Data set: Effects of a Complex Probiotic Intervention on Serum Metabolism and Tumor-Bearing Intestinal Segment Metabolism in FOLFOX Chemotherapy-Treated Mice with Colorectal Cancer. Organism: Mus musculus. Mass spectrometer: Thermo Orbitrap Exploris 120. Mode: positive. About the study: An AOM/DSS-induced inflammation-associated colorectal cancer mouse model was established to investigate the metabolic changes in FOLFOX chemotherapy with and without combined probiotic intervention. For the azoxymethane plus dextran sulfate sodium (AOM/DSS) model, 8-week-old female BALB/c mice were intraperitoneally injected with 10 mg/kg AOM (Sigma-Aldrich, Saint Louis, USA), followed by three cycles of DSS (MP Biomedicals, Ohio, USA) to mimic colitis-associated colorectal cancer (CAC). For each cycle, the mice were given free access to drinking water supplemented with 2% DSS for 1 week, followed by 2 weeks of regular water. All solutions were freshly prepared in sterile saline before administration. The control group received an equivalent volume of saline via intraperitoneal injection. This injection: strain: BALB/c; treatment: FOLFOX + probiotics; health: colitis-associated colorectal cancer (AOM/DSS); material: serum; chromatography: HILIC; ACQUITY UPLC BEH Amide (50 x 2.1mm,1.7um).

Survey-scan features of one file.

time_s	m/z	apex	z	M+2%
98	128.070	4.2e5	-	-
98	78.622	1.6e5	-	-
98	832.588	1.0e5	-	-
98	102.128	3.0e6	-	-
98	81.290	1.8e6	-	-
98	394.295	8.6e5	-	-
98	144.065	2.1e5	-	-
98	70.065	1.9e5	-	-
98	1087.417	1.6e5	-	-
98	711.570	1.3e5	-	-
99	130.065	5.5e5	-	-
99	151.061	2.3e5	-	-
100	78.287	2.7e6	-	-
100	79.008	9.0e5	-	-
100	88.112	1.6e5	-	-
100	194.081	1.8e6	-	-
100	208.097	9.7e5	-	-
100	139.050	9.7e5	-	-
100	302.088	5.2e5	-	-
100	121.040	4.7e5	-	-
101	771.638	2.6e6	1	-
101	797.653	2.0e6	-	-
101	84.181	1.8e6	-	-
101	396.311	1.7e6	1	-
101	87.295	1.5e6	-	-
101	708.596	1.3e6	-	-
101	769.616	9.7e5	-	-
101	87.071	9.2e5	-	-
101	84.292	8.1e5	-	-
101	83.957	7.7e5	-	-
101	87.407	7.5e5	-	-
101	610.184	4.9e5	-	-
101	118.032	4.8e5	-	-
101	464.386	3.4e5	-	-
102	751.575	2.3e6	1	-
102	767.542	1.8e6	-	-
102	773.651	1.4e6	-	-
102	358.295	1.3e6	-	-
102	298.114	1.2e6	-	-
102	80.842	9.7e5	-	-
